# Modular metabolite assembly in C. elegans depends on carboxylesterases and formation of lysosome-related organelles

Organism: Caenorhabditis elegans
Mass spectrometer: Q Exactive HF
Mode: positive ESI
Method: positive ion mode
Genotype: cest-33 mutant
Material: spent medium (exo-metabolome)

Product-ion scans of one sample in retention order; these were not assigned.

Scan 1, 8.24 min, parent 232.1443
major: 86.0951
moderate: 69.0700 147.0553 232.1443
minor: 215.1179

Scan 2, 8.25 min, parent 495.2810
major: 198.1601
moderate: 85.0748 118.0617 134.0591 146.0601 266.1023 298.1285
minor: 114.0880 162.0549

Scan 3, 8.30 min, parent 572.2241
major: 131.0595 221.1074 410.1711
moderate: 248.1183 572.2237
minor: 263.1179 383.1599

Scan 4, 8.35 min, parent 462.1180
major: 99.0761
moderate: 55.9348 90.9450 144.9583 158.9739 180.9947 187.0052 206.0236 230.0235 284.0341 314.0447 332.0552
minor: 71.9295 72.9372 84.0796 86.0952 128.9615 142.9790 143.9869 175.9766 176.9845 196.9895 215.9717 346.0345

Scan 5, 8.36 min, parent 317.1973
major: 100.0713 171.1492 317.1973
moderate: 72.0809 84.0796 102.0861 103.0894 169.1336 187.0866 200.0682 273.1209
minor: 58.0655 70.0653 72.0445 84.0432 86.0952 114.0880 142.0863 148.0604 159.0553 201.1021

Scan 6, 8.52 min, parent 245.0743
major: 185.1074 227.1178 230.0509
moderate: 86.0952 181.0971 182.0839 245.0744
minor: 84.0796 199.1229 214.0737

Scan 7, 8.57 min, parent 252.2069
major: 100.0712 252.2069
moderate: 86.0951 136.1121 171.1491
minor: 72.0445 84.0795 147.0585

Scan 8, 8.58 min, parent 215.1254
major: 128.0799 156.1383 183.0222
moderate: 82.0281 86.0587 100.0348 142.0038 155.0273 215.1252
minor: 53.0390 141.0004 159.0303

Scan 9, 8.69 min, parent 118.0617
major: 58.0655 59.0733 118.0617
moderate: 53.0390 72.0809 76.9330 91.0516 95.0457 100.1076

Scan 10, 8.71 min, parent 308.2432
major: 98.0921 116.1036 118.0616 146.0600 308.2430
moderate: 85.0272 86.0951
minor: 69.0336 70.0653 174.1489

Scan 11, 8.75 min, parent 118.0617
major: 58.0655 59.0733 118.0616
moderate: 53.0390 72.0809 95.0456 100.1077
minor: 62.0732 76.9330 91.0516

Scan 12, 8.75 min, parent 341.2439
major: 84.0795 143.1179
moderate: 86.0951 114.0880 341.2439
minor: 70.0653 72.0809

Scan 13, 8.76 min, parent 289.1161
major: 90.9740 289.1159
moderate: 86.0952 205.0948 220.9345 237.9083
minor: 70.0653 84.0796 84.9585 100.0713

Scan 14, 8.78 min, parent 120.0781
major: 92.0468
moderate: 65.0388 103.0489 120.0782

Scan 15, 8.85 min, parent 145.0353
major: 86.0951 122.0165
moderate: 60.0811 62.9293 75.0262 84.9585 93.0333 97.0033 121.9635 128.1051 145.0352
minor: 60.0447 69.0700 71.0492 72.0445 117.0663

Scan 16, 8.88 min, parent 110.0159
major: 87.0021
moderate: 68.0578 77.9988 82.0645 92.0468 96.0058
minor: 67.0544 82.0726

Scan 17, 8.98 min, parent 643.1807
major: 98.9710 216.0332 336.0753 364.0702
moderate: 84.9584 110.9712 116.9824 128.9839 144.9808 158.9965 162.9913 205.0020 234.0437 246.0437 258.0437 264.0541 270.0436 288.0543 318.0648 354.0858 382.0808
minor: 134.9954 170.9964 177.0070 198.0225 228.0330 276.0543 300.0542

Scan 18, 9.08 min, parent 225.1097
major: 165.1387 207.1492 225.1096
moderate: 95.0569 109.0720 137.0710
minor: 86.0951 179.1544

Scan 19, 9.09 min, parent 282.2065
major: 84.0795 118.0616
moderate: 119.0659 120.0692 282.2063
minor: 85.0271 259.0851

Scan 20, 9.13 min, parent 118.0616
major: 118.0617
moderate: 58.0655 59.0733 91.0516
minor: 62.0808 100.1077

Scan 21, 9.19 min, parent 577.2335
major: 70.0653 577.2333
moderate: 112.0715 139.0842 196.0943 221.1284 267.1314 393.2382
minor: 72.0809 84.0795 86.0951 100.0713 110.0560 114.0880 122.0549 128.0425 131.1169 162.0914 203.0281 317.1077 332.0836 333.0912 411.2488 429.2594 447.1705 447.2700

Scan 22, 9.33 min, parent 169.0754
major: 128.0469 137.0541 146.0594
moderate: 56.9651 100.0713 114.0480 119.0410 123.0539 124.0627 169.0760
minor: 70.0653 81.0693 86.9539 109.0608 115.0558 133.0687 155.0646

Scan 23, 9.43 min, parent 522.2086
major: 120.0419 246.1126
moderate: 81.0694 102.0498 109.0609 214.0711 259.0927
minor: 84.0432 121.0258 168.0656

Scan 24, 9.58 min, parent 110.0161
major: 87.0022
moderate: 68.0579 77.9988 82.0646 96.0058
minor: 67.0545 92.0468 104.9987

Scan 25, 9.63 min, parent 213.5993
major: 53.0390 95.0457 141.0005 158.0271
moderate: 56.9652 57.0703 71.0857 88.1102 105.0402 186.0802 193.0860 202.0912 204.0908
minor: 70.0653 72.0809 77.0387 81.0330 97.9870

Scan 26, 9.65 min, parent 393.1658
major: 120.0418 246.1126
moderate: 81.0694 109.0609
minor: 121.0258

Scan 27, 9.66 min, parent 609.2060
major: 171.0562 609.2054
moderate: 139.0842 196.0944 267.1315 299.1036 333.0913
minor: 125.0668 170.0484 203.0283 281.0930 332.0835

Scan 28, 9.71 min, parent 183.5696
major: 160.0520 169.0573
moderate: 56.9652 70.0653 72.9373 91.0516 113.9604 129.0499 138.0571 141.9587 151.0468
minor: 56.9426 124.0396 131.9734 137.0493 159.9692 172.0617

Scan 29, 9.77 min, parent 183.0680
major: 72.9372 113.9604 141.9586 160.0519
moderate: 56.9426 56.9652 90.9450 129.0498 130.9655 131.9733 138.0571 148.9771 159.9691 169.0572
minor: 70.0653 88.9301 89.9373 91.0516 97.9645 99.9435 106.9380 123.1141 151.0467 154.9902

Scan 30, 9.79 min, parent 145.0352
major: 86.0952 122.0166
moderate: 84.9585 97.0034 121.9635 128.1052 145.0352
minor: 62.9293 69.0700 75.0262 78.9970 93.0332 105.0653 117.0665 130.0769
